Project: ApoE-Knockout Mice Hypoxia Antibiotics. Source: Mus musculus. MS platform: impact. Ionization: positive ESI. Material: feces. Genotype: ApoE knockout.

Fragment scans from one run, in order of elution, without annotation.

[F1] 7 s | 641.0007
602.0257(100)
582.0202(35)
477.9843(31)
298.1637(26)
582.0735(26)
372.9326(23)
539.0587(23)
442.9612(22)
480.1267(21)
583.0068(17)
540.0023(16)
540.9803(16)

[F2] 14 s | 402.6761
155.0111(100)
98.9839(53)
234.9798(11)
136.9988(9)
229.0486(9)
98.9631(9)
155.0858(7)
311.9464(7)
84.0431(6)
92.9137(6)
115.9395(6)
129.0240(6)
291.0051(6)
116.9947(6)
203.0761(6)
204.0962(6)
235.9870(6)
269.9332(6)
173.0232(5)
211.0381(5)
216.9699(5)
156.0128(5)

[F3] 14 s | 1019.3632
204.0882(100)
366.1399(49)
186.0759(44)
168.0650(37)
138.0549(30)
163.0608(23)
528.1992(20)
334.1388(18)
367.1384(16)
537.2192(16)
471.2277(15)
147.1176(15)
130.0484(14)
225.1221(13)
205.0900(13)
260.0594(13)
274.0950(12)
314.0865(12)
435.1930(12)
954.8080(11)
126.0544(10)
139.0578(10)

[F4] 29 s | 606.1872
172.0719(100)
348.1034(80)
126.0780(18)
349.1077(17)
128.0467(16)
173.0763(12)
159.0281(9)
217.1192(7)
131.0358(6)
113.0234(6)
141.0174(6)
154.0613(5)

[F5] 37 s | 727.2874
274.0923(100)
217.1191(66)
506.2448(44)
292.1027(41)
167.0348(31)
197.0436(30)
204.0875(25)
256.0811(20)
126.0544(19)
218.1235(18)
300.1510(17)
186.0766(16)
179.0346(15)
196.0646(14)
214.0686(13)
507.2445(13)
275.0969(13)
318.1682(13)
232.0807(13)
215.0553(11)
366.1389(10)
151.0416(9)

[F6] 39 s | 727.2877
274.0921(100)
204.0874(46)
292.1021(43)
167.0344(37)
217.1176(33)
506.2413(32)
197.0446(27)
121.0283(19)
179.0359(18)
214.0684(17)
186.0764(16)
275.0951(15)
366.1428(15)
399.1872(14)
215.0589(14)
300.1154(14)
138.0545(13)
353.1827(13)
417.1992(12)
126.0574(12)
144.0621(12)
507.2460(12)

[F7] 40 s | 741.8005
274.0925(100)
204.0871(53)
275.0960(39)
121.0276(37)
167.0352(37)
292.1000(34)
197.0447(30)
179.0360(25)
256.0835(23)
517.2561(22)
138.0531(22)
200.1425(22)
228.1397(19)
151.0419(19)
186.0785(19)
201.1284(19)
535.2675(18)
120.0818(17)
168.0648(16)
150.0549(15)
238.0760(15)
293.1075(14)

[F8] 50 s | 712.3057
274.0925(100)
679.3591(78)
476.2813(47)
167.0342(34)
197.0443(25)
186.0757(22)
680.3687(21)
292.1017(21)
256.0803(19)
232.0804(19)
477.2857(17)
215.0542(15)
121.0280(15)
275.0940(14)
259.1391(13)
204.0877(12)
179.0340(10)
214.0730(9)
126.0553(9)
293.1104(9)
154.0521(8)
196.0610(8)

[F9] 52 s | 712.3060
274.0922(100)
679.3611(77)
476.2822(53)
167.0345(37)
292.1027(36)
197.0451(32)
680.3640(28)
121.0276(24)
256.0825(17)
275.0959(14)
215.0541(14)
214.0717(14)
232.0819(13)
186.0764(13)
259.1418(13)
196.0609(12)
126.0537(12)
204.0867(11)
478.2502(11)
477.2868(10)
178.0496(10)
175.1200(10)

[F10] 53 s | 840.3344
274.0929(100)
732.3456(39)
292.1034(36)
217.1200(25)
167.0338(23)
204.0850(18)
197.0446(17)
256.0822(16)
498.2211(16)
733.3427(14)
275.0970(13)
516.2344(12)
480.2090(12)
379.1621(9)
168.0666(8)
196.0598(8)
179.0332(8)
171.0779(8)
199.1086(7)
214.0745(7)
186.0785(7)
215.1388(7)

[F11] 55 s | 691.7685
274.0911(100)
292.1021(39)
167.0340(37)
204.0887(36)
197.0460(31)
435.2074(27)
179.0346(22)
186.0755(19)
121.0284(19)
126.0536(18)
219.1331(18)
215.0552(16)
232.0821(15)
256.0821(13)
300.1188(13)
144.0651(12)
417.1975(11)
196.0598(11)
172.0626(11)
150.0565(11)
495.1818(10)
381.1751(10)

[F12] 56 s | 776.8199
274.0918(100)
167.0352(30)
605.3109(25)
516.2660(22)
292.1012(21)
399.1893(21)
498.2530(20)
197.0442(20)
204.0889(19)
121.0276(18)
275.0983(17)
186.0736(14)
214.0729(14)
215.0564(13)
417.1962(13)
606.3164(13)
229.1192(12)
366.1416(11)
256.0812(11)
179.0341(10)
196.0555(9)
166.0488(9)
